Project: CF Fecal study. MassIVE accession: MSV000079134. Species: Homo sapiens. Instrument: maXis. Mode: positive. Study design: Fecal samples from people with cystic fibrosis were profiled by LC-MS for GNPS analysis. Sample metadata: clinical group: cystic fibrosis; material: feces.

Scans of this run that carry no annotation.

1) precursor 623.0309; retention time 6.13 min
# Mass	Relative
162.1121	44
269.9368	36
274.9326	44
282.2799	52
289.9427	47
333.9429	40
393.9677	39
413.9666	39
455.9894	35
475.9950	49
477.9915	44
540.0056	100
558.0121	44
623.0356	94

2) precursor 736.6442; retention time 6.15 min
# Mass	Relative
159.1171	2
211.2059	4
252.2666	14
253.2680	3
264.2680	6
282.2786	100
283.2823	23
284.2878	3
300.2893	87
301.2946	20
302.2934	4
437.2010	2
723.4326	2
736.6449	3

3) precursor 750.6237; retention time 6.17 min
# Mass	Relative
211.2047	2
252.2675	7
253.2710	2
264.2680	4
265.2669	2
282.2791	100
283.2820	17
284.2838	2
300.2469	2
300.2896	71
301.2927	16
302.2988	1
747.4164	2
750.6250	3

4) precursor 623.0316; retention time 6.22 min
# Mass	Relative
162.1136	22
172.1060	24
289.9468	36
322.2719	21
391.2367	24
393.9686	45
413.9763	66
455.9829	29
457.9959	26
475.9900	39
477.9897	53
540.0046	75
558.0208	43
623.0283	100

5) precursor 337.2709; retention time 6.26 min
# Mass	Relative
151.0750	100
152.0769	7
191.1084	17
261.2233	5
317.2114	7
320.2903	8
322.2679	10
335.1630	7
335.2181	32
335.2579	11
337.2705	39

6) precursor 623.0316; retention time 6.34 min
# Mass	Relative
164.9967	36
165.0895	84
228.9768	33
289.9484	32
290.9234	31
331.9489	50
393.9685	38
413.9831	25
447.3748	23
475.9906	46
477.9889	42
540.0020	52
558.0111	53
623.0278	100

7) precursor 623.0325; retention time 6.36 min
# Mass	Relative
133.0891	31
165.0906	22
270.9244	22
329.9581	21
331.9586	35
333.9564	21
351.9568	30
393.9711	28
413.9694	20
457.9798	28
475.9889	31
540.0100	31
558.0159	29
623.0330	100

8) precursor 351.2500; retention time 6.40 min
# Mass	Relative
349.1966	21
351.2504	100

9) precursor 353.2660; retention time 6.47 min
# Mass	Relative
351.2501	29
351.3381	4
353.2677	100

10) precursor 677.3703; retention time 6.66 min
# Mass	Relative
331.2832	6
515.3193	16
516.3154	5
677.3717	100

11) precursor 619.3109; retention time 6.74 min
# Mass	Relative
140.0669	34
165.0887	23
281.1427	30
319.2109	36
320.2173	21
352.9503	20
353.1909	28
393.9679	23
455.9811	42
475.9930	21
477.9985	31
540.0035	52
619.3118	100

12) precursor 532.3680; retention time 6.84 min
# Mass	Relative
95.0903	4
151.0717	3
155.0829	3
156.0479	3
173.0812	3
201.0704	26
202.0725	6
213.1195	3
226.1290	5
243.0926	5
260.1166	7
532.3676	100

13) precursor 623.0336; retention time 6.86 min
# Mass	Relative
269.9403	29
277.2195	16
317.2001	21
329.9725	21
331.9551	25
351.9580	17
352.9429	19
373.9645	17
393.9696	44
475.9956	40
477.9913	37
540.0050	43
558.0106	44
623.0276	100

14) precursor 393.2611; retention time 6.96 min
# Mass	Relative
163.1445	4
355.2610	4
391.2375	4
391.3668	23
393.2602	100

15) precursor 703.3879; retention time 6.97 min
# Mass	Relative
184.0728	10
357.2948	6
393.2658	6
541.3407	14
542.3392	10
605.4209	7
703.3851	100

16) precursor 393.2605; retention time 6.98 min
# Mass	Relative
149.0243	5
355.2618	13
391.3643	17
393.2604	100

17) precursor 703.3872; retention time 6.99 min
# Mass	Relative
146.0901	3
175.1304	3
357.2938	3
541.3358	15
542.3320	8
605.4183	5
703.3893	100

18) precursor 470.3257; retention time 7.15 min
# Mass	Relative
91.0556	2
119.0856	4
121.0998	4
129.0731	3
131.0847	4
141.0676	4
145.1012	5
159.1134	3
183.0607	3
199.1481	2
327.2842	3
328.2919	4
411.2499	8
470.3257	100

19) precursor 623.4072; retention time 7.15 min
# Mass	Relative
165.0898	100
166.0930	8
191.1052	7
205.1213	9
242.2845	7
289.9424	11
290.9197	8
427.3562	53
428.3578	26
429.3641	7
477.9918	11
540.0034	11
558.0111	8
623.4083	11

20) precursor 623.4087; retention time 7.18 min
# Mass	Relative
165.0903	100
166.0919	49
204.9719	35
205.1201	22
247.9334	22
275.2688	22
331.9525	28
393.9670	26
427.3543	77
428.3586	31
540.0033	21
620.4295	25
621.4442	27
623.4173	25

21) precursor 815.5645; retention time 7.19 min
# Mass	Relative
199.1448	8
241.1944	9
353.2481	21
355.2623	100
356.2677	23
357.2708	14
371.2562	10
545.2827	8
743.5145	8
761.5355	11
779.5475	17
780.5516	10
797.5612	14
815.5612	10

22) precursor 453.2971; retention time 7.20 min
# Mass	Relative
453.2970	100

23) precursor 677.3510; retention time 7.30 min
# Mass	Relative
155.0990	7
184.0715	11
349.2352	11
350.2282	4
351.2497	100
352.2557	14
353.2582	4
557.3984	5
558.4003	4
597.4514	4
661.4155	4
677.3528	51

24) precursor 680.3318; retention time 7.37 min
# Mass	Relative
129.1053	8
135.0545	19
236.0341	18
253.0818	9
337.1027	12
351.2505	92
352.2546	18
370.0835	50
371.0922	18
383.2220	9
445.3026	10
677.3531	27
678.3528	22
680.3369	100

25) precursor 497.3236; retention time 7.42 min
# Mass	Relative
184.0728	6
223.1710	5
233.1540	9
482.3485	5
497.3228	100

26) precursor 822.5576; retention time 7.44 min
# Mass	Relative
227.1788	4
245.1521	4
355.2619	35
356.2672	19
357.2671	12
413.2671	36
414.2736	4
431.2782	10
432.2766	5
447.2433	4
448.2509	4
818.6033	4
819.5987	6
822.5590	100

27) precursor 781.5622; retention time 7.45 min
# Mass	Relative
184.0727	70
319.2455	7
337.2527	10
355.2628	100
356.2673	32
373.2723	11
374.2745	10
727.5219	15
728.5330	9
745.5422	15
746.5436	10
747.5449	9
763.5533	8
764.5535	11

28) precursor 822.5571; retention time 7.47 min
# Mass	Relative
355.2641	28
356.2686	23
357.2696	10
358.2710	4
375.2711	3
413.2645	28
414.2690	9
431.2759	12
447.2411	3
449.2765	3
764.5386	4
818.6050	7
819.6142	5
822.5558	100

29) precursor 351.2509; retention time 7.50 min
# Mass	Relative
119.0861	4
158.1153	3
175.1491	4
259.2040	5
333.2374	3
336.2923	4
349.2329	5
351.2507	100

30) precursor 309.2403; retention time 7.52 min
# Mass	Relative
137.1281	8
147.1184	7
165.1246	8
181.1567	11
233.2258	7
251.2362	12
252.2502	8
261.2175	5
269.2506	5
277.2130	7
279.2321	37
309.2407	100

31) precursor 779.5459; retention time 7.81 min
# Mass	Relative
184.0720	100
185.0795	9
243.1742	5
273.1853	5
353.2428	9
743.5202	6

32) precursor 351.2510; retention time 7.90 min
# Mass	Relative
120.0794	1
166.0856	2
237.1469	2
349.2330	2
351.2506	100

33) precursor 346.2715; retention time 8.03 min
# Mass	Relative
113.0955	4
346.2713	100

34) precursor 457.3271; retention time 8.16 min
# Mass	Relative
138.0661	26
165.0887	100
455.3303	51

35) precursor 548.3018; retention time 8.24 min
# Mass	Relative
139.1124	15
140.1120	7
173.1340	7
184.0696	4
204.0612	10
206.0761	7
218.1554	5
222.0719	17
238.0508	100
239.0538	15
279.2286	6
548.2997	73

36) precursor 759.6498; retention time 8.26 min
# Mass	Relative
149.1340	21
163.1465	16
184.0732	97
203.1817	20
229.1987	12
283.2615	17
299.2573	11
423.3681	38
424.3610	13
436.3382	24
441.3727	100
442.3772	42
756.5494	25
757.5546	15

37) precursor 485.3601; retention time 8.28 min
# Mass	Relative
109.1045	8
119.0847	8
165.0898	9
188.0661	5
203.1782	9
217.1234	8
340.2276	7
423.3274	9
424.3289	5
441.3775	10
483.3624	9
483.4756	5
485.3591	100

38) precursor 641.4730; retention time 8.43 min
# Mass	Relative
165.0902	6
274.0634	8
299.2579	5
321.2405	9
339.2864	11
340.2893	5
343.2230	100
344.2248	28
344.2769	9
345.2051	6
345.2319	5
346.2696	15
361.2328	9
621.4671	5

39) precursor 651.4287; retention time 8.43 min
# Mass	Relative
215.0594	6
243.0582	6
284.0911	8
289.0855	6
321.2409	13
351.1682	7
351.2489	11
353.1811	19
353.2609	8
369.1768	23
370.1895	15
371.1883	100
372.1924	41
651.4255	75

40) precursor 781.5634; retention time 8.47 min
# Mass	Relative
184.0728	100
185.0743	11
245.1519	6
319.2442	6
337.2534	8
355.2641	70
356.2661	23
373.2759	8
727.5288	8
728.5223	6
745.5441	15
746.5427	13
763.5491	7
781.5575	10

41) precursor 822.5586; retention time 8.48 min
# Mass	Relative
355.2639	14
356.2668	14
357.2714	11
374.2729	2
413.2689	5
414.2731	4
431.2744	13
432.2825	3
766.5551	2
784.5698	2
801.5865	3
818.6023	6
819.6080	4
822.5604	100

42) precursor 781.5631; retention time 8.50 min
# Mass	Relative
124.9995	7
184.0739	100
185.0749	12
337.2562	9
353.2471	8
355.2628	71
356.2664	13
373.2764	7
485.3544	8
709.5207	7
727.5355	8
745.5377	11
763.5529	7
781.5603	8

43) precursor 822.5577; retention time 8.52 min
# Mass	Relative
320.2361	4
355.2626	13
356.2652	9
357.2739	5
413.2642	10
414.2679	3
431.2768	15
525.3414	3
747.5541	3
765.5425	6
818.6079	7
819.6031	3
820.3760	4
822.5578	100

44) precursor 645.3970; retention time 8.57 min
# Mass	Relative
321.2419	3
333.2404	100
334.0239	2
334.2419	16
335.2478	4
337.2720	4
469.3614	3
645.3934	3

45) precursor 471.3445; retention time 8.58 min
# Mass	Relative
153.0829	4
193.1070	4
469.2890	3
471.3447	100

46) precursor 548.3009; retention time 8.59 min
# Mass	Relative
243.0841	6
256.0936	3
354.2028	4
387.1988	4
398.1955	4
400.2122	4
412.2101	19
496.3020	21
497.3034	5
498.2663	4
530.2914	54
531.2945	18
532.2961	7
548.3011	100

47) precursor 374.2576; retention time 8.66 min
# Mass	Relative
95.0869	27
107.0868	12
121.1025	20
133.0993	27
135.1142	14
147.1176	19
161.1292	18
175.1550	12
245.2275	28
263.2366	100
264.2413	17
337.2735	63
338.2701	24
357.2800	23

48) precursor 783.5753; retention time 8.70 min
# Mass	Relative
184.0728	79
185.0759	6
245.1525	9
319.2368	5
337.2534	5
355.2631	100
356.2665	32
357.2759	10
373.2733	18
374.2773	7
729.5440	9
730.5500	7
747.5502	7
783.5728	11

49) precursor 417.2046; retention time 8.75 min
# Mass	Relative
136.0789	11
147.0009	7
165.0891	8
182.0802	10
263.2369	8
297.1633	87
298.1657	12
299.1623	25
325.1591	18
343.1684	18
344.1701	6
345.1682	12
399.1967	9
417.2061	100

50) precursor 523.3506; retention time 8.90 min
# Mass	Relative
211.0439	6
335.2548	5
523.3510	100

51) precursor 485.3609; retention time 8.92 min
# Mass	Relative
222.1109	5
297.2744	5
354.3354	4
485.3597	100

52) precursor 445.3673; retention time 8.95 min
# Mass	Relative
123.0418	18
136.0768	23
137.0941	9
165.0550	23
165.0907	100
166.0972	9
182.0804	31
189.0921	6
203.1048	9
205.1234	8
217.1209	8
221.1186	7
400.3219	7
427.3549	17

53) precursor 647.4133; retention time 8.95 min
# Mass	Relative
133.0825	1
166.0992	1
177.1101	2
331.2260	11
332.2271	8
333.2346	2
334.1529	1
335.2562	100
336.2588	20
337.1018	1
337.2654	5
471.3821	3
647.4089	8

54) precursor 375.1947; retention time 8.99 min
# Mass	Relative
163.0208	8
187.0588	9
205.0283	14
227.0842	19
245.0613	9
245.2245	10
263.0702	11
263.2335	10
297.1625	49
298.1650	14
357.1863	24
358.1856	19
359.1828	15
375.1982	100

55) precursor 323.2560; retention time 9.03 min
# Mass	Relative
308.2588	13
309.2577	3
321.2549	3
323.2549	100

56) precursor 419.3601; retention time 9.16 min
# Mass	Relative
137.0916	9
138.0979	8
165.0900	100
166.0946	18
402.3152	5
417.2408	5
417.3257	4
417.3669	6
419.3588	36

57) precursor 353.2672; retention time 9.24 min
# Mass	Relative
105.0700	1
230.1369	1
331.3094	1
332.3053	1
337.2966	1
351.2296	24
353.2662	100

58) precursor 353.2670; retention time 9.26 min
# Mass	Relative
184.0770	3
247.2478	2
265.2516	3
331.3005	5
351.2293	76
353.2657	100

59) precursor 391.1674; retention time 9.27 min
# Mass	Relative
107.0841	4
119.0825	4
158.9864	7
166.0873	5
173.0053	5
175.0142	5
177.0140	4
187.0176	9
189.0344	5
199.0405	4
211.0514	8
389.1460	5
389.2652	7
391.1686	100

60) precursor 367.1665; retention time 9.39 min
# Mass	Relative
145.1013	6
157.0065	9
158.9839	4
161.0013	6
175.0224	6
189.0305	5
211.0190	4
213.0682	9
255.1069	4
321.1629	8
349.1542	4
351.1560	6
365.2675	7
367.1672	100

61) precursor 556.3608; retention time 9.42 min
# Mass	Relative
156.1348	5
160.0721	9
225.0854	6
260.0877	28
261.0883	14
271.0792	22
553.3328	16
554.3345	22
554.5131	7
556.3611	100

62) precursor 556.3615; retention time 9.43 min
# Mass	Relative
160.0749	7
242.2851	9
243.2893	9
260.0885	36
261.0917	13
271.0795	18
272.0803	12
356.2005	5
411.2331	5
553.3326	27
554.3397	15
554.4288	10
554.5342	6
556.3610	100

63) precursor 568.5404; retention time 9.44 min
# Mass	Relative
113.0944	11
170.1539	76
171.1585	7
184.1706	17
211.0414	6
248.2549	4
265.2527	8
382.3644	6
419.2094	8
440.4212	6
551.5310	11
565.4315	4
566.5386	6
568.5412	100

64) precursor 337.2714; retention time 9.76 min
# Mass	Relative
238.0537	2
335.2549	96
337.2716	100

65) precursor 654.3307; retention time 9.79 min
# Mass	Relative
335.2556	60
336.2583	27
337.0235	4
337.2697	28
338.2737	6
339.2869	100
340.2895	19
341.2910	3
393.0853	5
525.1777	6
581.2410	5
582.2505	2
637.3032	20
638.3087	9

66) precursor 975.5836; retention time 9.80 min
# Mass	Relative
161.1307	2
261.2216	4
335.2558	100
336.2581	37
337.2648	9
338.2646	3
339.2865	15
340.2917	4
353.2671	4
637.3124	3
659.2855	59
660.2883	28
661.2912	6
677.3016	3

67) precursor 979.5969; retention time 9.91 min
# Mass	Relative
335.2573	6
336.2589	4
337.2726	5
338.2748	4
560.5024	4
597.4906	4
615.4943	7
616.5026	11
634.5126	5
683.3643	6
684.3627	4
699.3549	6
700.3564	6
979.5956	100

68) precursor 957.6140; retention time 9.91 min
# Mass	Relative
149.1320	6
243.2098	5
261.2212	18
335.2582	39
336.2605	9
337.2745	49
338.2771	13
353.2663	5
597.4888	10
598.4916	7
615.4996	100
616.5016	46
617.5052	8
633.5093	8

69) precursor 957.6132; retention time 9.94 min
# Mass	Relative
109.0990	5
243.2108	6
261.2202	19
335.2576	32
336.2618	8
337.2729	43
338.2744	12
353.2656	5
597.4862	14
598.4930	6
615.4982	100
616.5020	34
617.5043	11
633.5090	10

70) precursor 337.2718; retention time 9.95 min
# Mass	Relative
335.2550	55
337.2718	100

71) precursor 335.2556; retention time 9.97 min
# Mass	Relative
215.1392	1
248.2435	2
279.2292	1
297.2764	1
298.2805	3
299.2778	1
333.2374	1
335.2562	100

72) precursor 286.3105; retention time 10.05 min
# Mass	Relative
219.2102	3
284.2937	100
286.3094	29

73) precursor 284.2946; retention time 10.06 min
# Mass	Relative
265.2463	4
284.2947	100

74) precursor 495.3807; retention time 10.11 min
# Mass	Relative
140.0663	6
212.0673	24
213.0713	8
475.4047	8
492.3578	10
492.4106	5
493.4143	6
495.3802	100

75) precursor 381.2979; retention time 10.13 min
# Mass	Relative
140.9887	5
157.0137	4
185.0134	7
199.0253	5
203.0223	4
308.2935	28
326.3014	10
339.1830	19
340.1832	10
341.1813	5
356.1937	6
357.1929	7
379.2822	19
381.2975	100

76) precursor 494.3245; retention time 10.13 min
# Mass	Relative
165.0924	5
166.0937	3
207.1019	13
208.1053	9
212.0667	4
474.4036	6
474.4554	4
475.4043	6
491.3275	3
491.4007	8
492.2552	4
492.4031	6
494.3235	100

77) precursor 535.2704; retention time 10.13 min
# Mass	Relative
236.2365	2
252.2679	11
253.2741	2
256.2637	3
264.2690	100
265.2705	7
282.2788	12
447.2153	1
490.4982	3
495.3792	2
502.4960	9
520.5087	63
521.5128	6
535.2678	17

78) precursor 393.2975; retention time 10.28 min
# Mass	Relative
257.2279	5
283.2356	5
305.2419	6
393.2980	100

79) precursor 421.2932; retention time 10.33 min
# Mass	Relative
130.0751	4
419.2802	6
421.2942	100

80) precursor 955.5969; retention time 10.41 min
# Mass	Relative
261.2212	5
313.2740	10
314.2789	4
335.2613	5
573.4872	3
591.4976	6
592.4986	6
593.5023	3
610.5098	4
659.3656	5
699.3536	11
700.3615	6
701.3596	4
955.5986	100

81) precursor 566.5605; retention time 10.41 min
# Mass	Relative
127.1116	5
166.0940	6
182.1569	5
184.1697	78
185.1719	22
264.2697	13
265.2702	7
366.3713	12
440.4504	5
546.5258	4
547.5301	7
550.5510	7
564.5387	5
566.5618	100

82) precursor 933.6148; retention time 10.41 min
# Mass	Relative
239.2362	8
243.2096	12
261.2208	43
262.2232	9
313.2733	91
314.2761	20
335.2578	70
336.2615	15
573.4869	22
574.4916	9
591.4985	100
592.5009	42
593.5050	8
609.5067	13

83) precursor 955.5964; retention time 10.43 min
# Mass	Relative
163.1483	9
184.0765	8
243.2071	8
277.2132	8
278.2199	8
313.2701	9
314.2769	9
336.2631	14
486.4769	8
592.4982	9
631.4859	13
659.3624	13
699.3542	11
955.5972	100

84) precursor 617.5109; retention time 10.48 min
# Mass	Relative
109.1003	5
137.1373	7
299.1398	5
323.2550	9
324.2486	5
395.3689	5
615.4543	8
615.4993	12
615.5895	6
617.5090	100

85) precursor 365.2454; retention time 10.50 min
# Mass	Relative
363.2884	5
365.2444	100

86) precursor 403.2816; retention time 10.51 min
# Mass	Relative
183.0235	2
315.2237	5
316.2288	4
401.2643	9
403.2814	100

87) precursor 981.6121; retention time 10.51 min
# Mass	Relative
165.0892	9
335.2599	7
336.2681	8
337.2671	6
339.2895	16
340.2939	6
617.5149	12
618.5136	10
638.6028	7
685.3717	20
687.3824	5
699.3580	18
819.5553	6
981.6118	100

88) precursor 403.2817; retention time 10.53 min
# Mass	Relative
137.0585	14
315.2314	4
401.2654	10
403.2812	100

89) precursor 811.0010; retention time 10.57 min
# Mass	Relative
133.0853	17
144.0766	18
165.0893	14
177.1137	13
184.0721	100
185.0757	31
188.1026	11
337.2691	43
495.3794	29
806.5880	12
807.5679	28
808.5759	17
809.0205	10
811.0019	21

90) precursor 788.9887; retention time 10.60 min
# Mass	Relative
133.0855	14
144.0748	14
165.0901	8
177.1115	13
184.0733	100
185.0764	24
186.0775	16
221.1323	9
249.1108	11
784.5773	13
785.5799	38
786.5327	8
787.0132	12
788.9877	23

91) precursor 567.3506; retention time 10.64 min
# Mass	Relative
151.0000	2
184.1693	10
197.0418	4
225.0366	6
225.0746	10
252.2661	3
264.2688	15
265.2714	5
271.0791	60
272.0836	10
282.2784	5
546.5192	7
547.5314	6
567.3508	100
